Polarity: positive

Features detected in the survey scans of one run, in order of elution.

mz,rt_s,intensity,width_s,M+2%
112.520,633,1.1e1,4,-
100.009,634,1.3e1,3,-
165.983,635,1.0e1,3,-
110.018,635,3.9e1,30,-
159.963,635,1.1e1,4,-
113.962,636,6.0e1,27,-
354.267,636,3.8e1,9,-
731.277,637,4.1e1,11,-
169.974,637,1.9e1,5,-
595.300,637,9.1e0,4,-
695.406,637,2.2e1,5,-
156.967,637,1.4e1,3,-
113.014,637,1.2e1,3,-
659.345,637,9.1e0,4,-
115.968,638,1.9e1,8,-
335.256,638,1.8e1,5,-
111.984,639,1.5e1,7,-
701.331,639,1.4e1,4,-
111.518,640,2.4e1,7,-
169.980,640,1.6e1,5,-
139.988,640,2.8e1,6,-
114.967,640,1.1e1,3,-
184.980,641,2.5e1,7,-
112.958,641,1.6e1,6,-
258.886,641,1.1e1,3,-
157.075,641,1.1e1,4,-
700.342,641,3.5e1,4,-
617.234,641,1.5e1,4,-
111.980,643,2.2e1,5,-
112.518,643,1.4e1,5,-
158.001,643,1.3e1,7,-
112.515,644,2.0e1,18,-
140.997,644,1.4e1,4,-
110.014,644,3.1e1,4,-
154.981,645,1.8e1,3,-
520.262,645,3.8e1,5,-
130.963,645,3.6e1,4,-
153.981,645,9.1e0,5,-
101.068,646,1.3e1,4,-
113.013,647,1.3e1,9,-
114.970,648,1.2e1,8,-
492.268,648,1.4e1,3,-
100.008,649,1.1e1,10,-
477.264,649,1.8e1,4,-
128.952,650,5.3e1,6,-
139.986,650,3.7e1,17,-
101.074,650,9.1e0,4,-
184.987,651,2.4e1,5,-
157.081,651,1.4e1,16,-
115.965,651,2.4e1,12,-
100.011,652,1.2e1,4,-
113.963,653,5.8e1,31,-
128.950,653,5.0e1,29,-
243.883,653,1.1e1,5,-
110.017,654,3.5e1,10,-
277.214,655,6.2e1,15,-
143.960,655,3.3e1,8,-
117.957,655,1.1e1,3,-
578.287,657,9.1e0,6,-
141.958,658,5.2e1,15,-
143.954,658,2.6e1,3,-
171.986,658,8.1e0,6,-
158.005,659,1.7e1,5,-
112.961,659,1.6e1,3,-
101.006,660,8.1e0,8,-
184.984,661,2.7e1,5,-
113.012,661,1.4e1,9,-
169.979,661,1.3e1,3,-
117.961,661,1.2e1,4,-
242.875,661,1.0e1,4,-
186.956,662,5.2e1,12,-
112.955,662,1.5e1,8,-
143.958,664,2.8e1,5,-
333.241,664,3.3e1,4,-
130.962,664,2.6e1,4,-
487.246,666,1.2e1,3,-
278.224,666,1.0e1,4,-
182.978,666,2.1e1,9,-
130.967,667,2.8e1,6,-
154.995,667,1.4e1,6,-
117.957,667,1.3e1,4,-
101.505,667,8.1e0,6,-
157.087,667,8.1e0,4,-
110.017,668,3.6e1,18,-
115.963,668,2.7e1,8,-
114.012,668,8.1e0,4,-
169.979,668,1.2e1,4,-
111.983,669,1.9e1,11,-
101.067,669,1.1e1,6,-
100.010,670,1.1e1,3,-
478.285,670,6.7e1,10,-
245.866,671,9.1e0,4,-
186.954,671,4.1e1,7,-
184.981,671,2.9e1,5,-
102.025,671,9.1e0,7,-
112.956,672,1.7e1,3,-
333.239,672,3.0e1,6,-
130.962,673,2.8e1,11,-
141.961,674,4.5e1,4,-
241.885,674,2.9e1,4,-
242.879,674,1.0e1,4,-
139.987,675,3.6e1,11,-
157.995,675,1.1e1,5,-
165.985,676,1.8e1,4,-
479.273,676,1.6e1,5,-
140.993,676,2.4e1,6,-
165.990,676,1.2e1,9,-
112.953,677,1.2e1,4,-
143.959,677,3.0e1,11,-
142.989,677,1.5e1,3,-
353.269,678,3.2e1,8,-
143.954,678,3.1e1,5,-
335.262,678,8.1e0,5,-
537.294,679,2.2e1,6,-
143.067,679,8.1e0,8,-
354.267,679,8.1e0,10,-
139.984,679,4.1e1,11,-
128.950,680,3.8e1,11,-
101.068,680,1.1e1,9,-
100.010,682,1.4e1,12,-
186.959,682,4.7e1,4,-
130.966,683,2.9e1,9,-
140.997,683,1.6e1,5,-
527.224,684,5.7e1,3,-
335.256,685,5.8e1,17,-
141.956,685,4.8e1,8,-
839.476,685,8.1e0,9,-
101.506,685,8.1e0,8,-
527.234,686,4.7e1,7,-
505.244,686,2.7e1,11,-
144.982,686,1.1e1,14,-
471.144,686,1.0e1,5,-
117.963,686,8.1e0,7,-
184.982,687,2.9e1,10,-
579.271,687,2.8e1,8,-
530.222,687,9.1e0,5,-
542.311,687,5.4e1,8,-
469.231,688,5.7e1,16,-
113.961,688,5.2e1,4,-
542.318,688,5.1e1,5,-
182.963,688,3.1e1,3,-
601.242,688,1.2e1,3,-
563.197,688,1.0e1,5,-
452.238,689,2.9e1,4,-
619.254,689,2.4e1,5,-
130.964,689,2.4e1,5,-
488.236,690,3.0e1,9,-
111.980,690,2.0e1,2,-
186.958,691,3.9e1,5,-
579.278,691,5.7e1,12,-
145.926,691,1.0e1,4,-
333.238,692,4.4e1,6,-
532.335,692,2.6e1,3,-
633.195,692,1.7e1,5,-
101.069,692,1.4e1,11,-
354.275,693,3.3e1,5,-
523.366,693,1.8e1,3,-
543.317,693,1.6e1,4,-
580.284,693,1.7e1,7,-
145.954,693,1.2e1,6,-
229.043,693,1.0e1,6,-
309.201,693,9.1e0,6,-
568.218,694,2.0e1,7,-
169.971,695,1.0e1,4,-
110.016,695,3.9e1,27,-
113.963,696,4.9e1,16,-
452.230,696,2.4e1,3,-
560.191,696,8.8e0,3,-
165.987,697,1.4e1,2,-
184.985,697,2.9e1,4,-
532.327,697,1.9e1,5,-
111.979,697,1.8e1,8,-
336.249,698,1.3e1,3,-
287.622,698,1.3e1,6,-
817.507,698,1.2e1,4,-
580.267,698,1.1e1,4,-
142.957,698,8.4e0,5,-
157.085,699,1.9e1,18,-
117.958,699,1.1e1,3,-
159.969,699,9.5e0,6,-
102.026,699,8.1e0,5,-
243.885,699,2.2e1,3,-
100.013,701,1.3e1,4,-
128.951,701,2.9e1,7,-
115.963,702,3.0e1,24,-
261.223,702,1.7e1,6,-
633.189,702,1.1e1,3,-
115.968,703,2.5e1,5,-
100.008,703,1.1e1,5,-
223.981,703,1.0e1,4,-
141.959,703,5.6e1,22,-
279.225,703,2.3e1,7,-
279.232,705,2.8e1,4,-
112.961,705,1.0e1,6,-
128.948,706,2.6e1,4,-
139.985,707,3.8e1,9,-
130.965,707,2.3e1,11,-
159.959,707,1.2e1,7,-
523.277,707,1.6e1,5,-
169.973,707,1.0e1,6,-
110.019,708,2.9e1,5,-
529.245,708,2.5e1,5,-
127.967,708,9.3e0,5,-
138.972,708,8.6e0,10,-
496.335,709,3.8e1,6,-
113.962,710,5.1e1,23,-
140.991,710,2.5e1,5,-
139.988,710,4.3e1,33,-
182.972,710,2.6e1,5,-
471.237,711,1.7e1,5,-
279.222,711,1.5e1,5,-
101.070,711,1.3e1,11,-
125.964,711,1.0e1,5,-
489.253,711,3.8e1,6,-
241.883,711,2.3e1,8,-
101.507,711,1.0e1,8,-
335.256,712,3.3e1,7,-
140.995,712,2.6e1,4,-
128.951,713,3.0e1,8,-
490.253,713,1.3e1,6,-
139.982,713,4.8e1,5,-
496.341,713,2.8e1,6,-
100.010,713,1.8e1,17,-
114.973,713,1.6e1,6,-
497.354,713,1.1e1,8,-
223.982,713,1.1e1,2,-
140.946,714,9.1e0,5,-
111.979,714,1.7e1,6,-
223.982,714,1.1e1,2,-
130.967,715,2.6e1,17,-
110.016,715,3.0e1,27,-
100.507,716,6.0e1,85,-
124.952,716,8.1e0,6,-
471.244,717,1.8e1,4,-
113.013,717,2.1e1,7,-
139.985,718,5.0e1,10,-
115.963,718,3.4e1,11,-
184.981,718,3.3e1,9,-
112.517,718,2.1e1,11,-
313.237,718,5.4e1,3,-
140.951,719,1.9e1,4,-
165.983,719,1.7e1,16,-
124.956,719,8.1e0,4,-
335.269,719,6.4e1,3,-
445.316,719,5.2e1,5,-
402.278,719,2.3e1,4,-
528.398,720,1.1e1,5,-
182.962,721,2.6e1,4,-
446.319,721,1.5e1,7,-
101.007,721,1.2e1,5,-
313.233,722,4.7e1,10,-
349.290,722,1.0e1,6,-
111.974,723,1.6e1,6,-
258.880,723,1.3e1,5,-
115.966,723,2.7e1,5,-
358.271,723,1.5e1,3,-
143.064,723,9.1e0,2,-
455.282,724,1.4e1,4,-
128.953,725,2.7e1,11,-
141.954,725,4.5e1,4,-
335.271,725,4.5e1,6,-
445.307,725,4.4e1,11,-
579.289,726,3.3e1,10,-
165.988,726,1.6e1,10,-
113.012,726,2.2e1,11,-
619.286,726,9.8e0,7,-
108.965,726,8.2e0,3,-
101.067,727,1.5e1,7,-
597.278,727,1.5e1,4,-
140.993,727,2.3e1,6,-
113.964,728,3.8e1,6,-
112.513,728,2.3e1,10,-
327.245,728,2.2e1,4,-
415.297,728,2.8e1,7,-
372.281,728,1.2e1,3,-
158.004,728,9.4e0,6,-
454.289,729,3.7e1,5,-
169.975,729,1.1e1,7,-
101.510,729,9.1e0,5,-
125.965,729,1.1e1,3,-
115.963,730,3.3e1,20,-
112.518,730,2.5e1,4,-
401.280,731,6.5e1,4,-
335.279,731,2.5e1,6,-
336.300,731,1.2e1,5,-
522.340,731,3.6e1,5,-
277.172,731,1.5e1,4,-
102.030,731,1.0e1,6,-
522.350,732,3.3e1,5,-
371.279,732,3.0e1,6,-
327.245,732,2.4e1,5,-
113.015,732,2.2e1,9,-
140.996,733,2.1e1,5,-
145.956,733,1.5e1,5,-
137.967,733,1.4e1,12,-
141.959,733,6.6e1,9,-
454.293,733,3.2e1,6,-
130.965,733,2.3e1,5,-
142.978,733,2.1e1,5,-
125.961,733,1.0e1,4,-
349.290,734,1.3e1,6,-
158.961,735,5.6e1,52,-
327.248,735,2.3e1,7,-
818.507,735,9.8e0,3,-
241.877,735,2.7e1,5,-
139.985,736,5.9e1,18,-
126.967,736,1.0e1,4,-
223.987,736,1.7e1,7,-
186.961,737,3.6e1,5,-
140.956,737,1.6e1,5,-
125.965,737,9.1e0,6,-
243.883,738,1.8e1,9,-
839.502,738,1.2e1,5,-
112.961,739,1.3e1,5,-
138.973,739,1.2e1,4,-
184.986,740,4.7e1,4,-
141.965,740,6.5e1,4,-
101.070,740,1.2e1,3,-
114.967,740,8.1e0,4,-
182.969,741,3.5e1,6,-
113.014,741,1.9e1,7,-
137.966,741,1.3e1,9,-
178.990,741,1.0e1,6,-
165.981,742,2.0e1,6,-
839.473,743,9.6e0,5,-
124.958,743,8.1e0,6,-
156.994,743,1.0e1,5,-
371.265,745,1.4e1,3,-
306.898,745,9.1e0,4,-
144.980,746,2.0e1,4,-
140.992,747,3.2e1,7,-
243.880,747,2.2e1,6,-
157.996,747,1.1e1,3,-
112.515,748,2.8e1,20,-
138.976,748,1.6e1,6,-
111.979,748,1.3e1,3,-
115.962,748,3.3e1,15,-
480.299,749,1.1e1,4,-
126.961,749,1.0e1,4,-
284.911,749,1.0e1,3,-
165.984,749,2.0e1,2,-
100.008,749,1.7e1,4,-
125.965,749,1.5e1,9,-
149.022,750,2.4e1,2,-
154.964,750,1.9e1,8,-
142.987,750,1.8e1,5,-
241.880,751,2.7e1,15,-
101.508,751,1.0e1,4,-
141.988,751,2.7e1,9,-
144.971,751,1.3e1,5,-
139.986,752,5.7e1,8,-
115.966,752,2.6e1,6,-
817.496,753,2.0e1,6,-
117.958,753,1.2e1,14,-
128.949,755,2.4e1,5,-
113.012,755,2.4e1,10,-
145.948,755,2.5e1,8,-
140.952,755,1.9e1,5,-
101.006,755,1.2e1,6,-
138.969,756,1.6e1,5,-
157.085,756,1.6e1,4,-
839.490,756,1.3e1,2,-
149.020,757,2.2e1,5,-
112.961,757,1.5e1,7,-
101.070,758,1.9e1,15,-
523.345,758,2.9e1,5,-
130.965,758,1.5e1,17,-
313.906,758,1.4e1,5,-
154.958,759,1.6e1,7,-
182.965,760,3.8e1,6,-
144.980,760,1.9e1,5,-
141.957,760,5.9e1,8,-
245.876,761,1.5e1,7,-
165.988,761,2.0e1,3,-
143.958,762,5.6e1,36,-
301.137,762,2.6e1,3,-
117.954,762,1.2e1,4,-
184.983,763,4.4e1,13,-
243.887,763,2.8e1,4,-
140.951,763,2.5e1,4,-
149.025,763,2.0e1,7,-
101.502,763,1.4e1,6,-
110.016,764,3.7e1,80,-
128.950,765,2.2e1,7,-
145.949,765,1.9e1,5,-
108.960,765,1.3e1,8,-
201.969,765,9.1e0,2,-
115.962,766,2.9e1,5,-
113.013,766,2.5e1,9,-
101.508,767,9.5e0,3,-
137.962,767,1.6e1,14,-
182.961,768,4.5e1,10,-
113.965,768,3.8e1,4,-
140.993,768,3.1e1,5,-
153.952,768,1.0e1,5,-
115.964,768,3.7e1,13,-
184.984,769,5.8e1,11,-
531.271,769,1.1e1,6,-
100.961,769,9.1e0,3,-
817.498,770,2.1e1,9,-
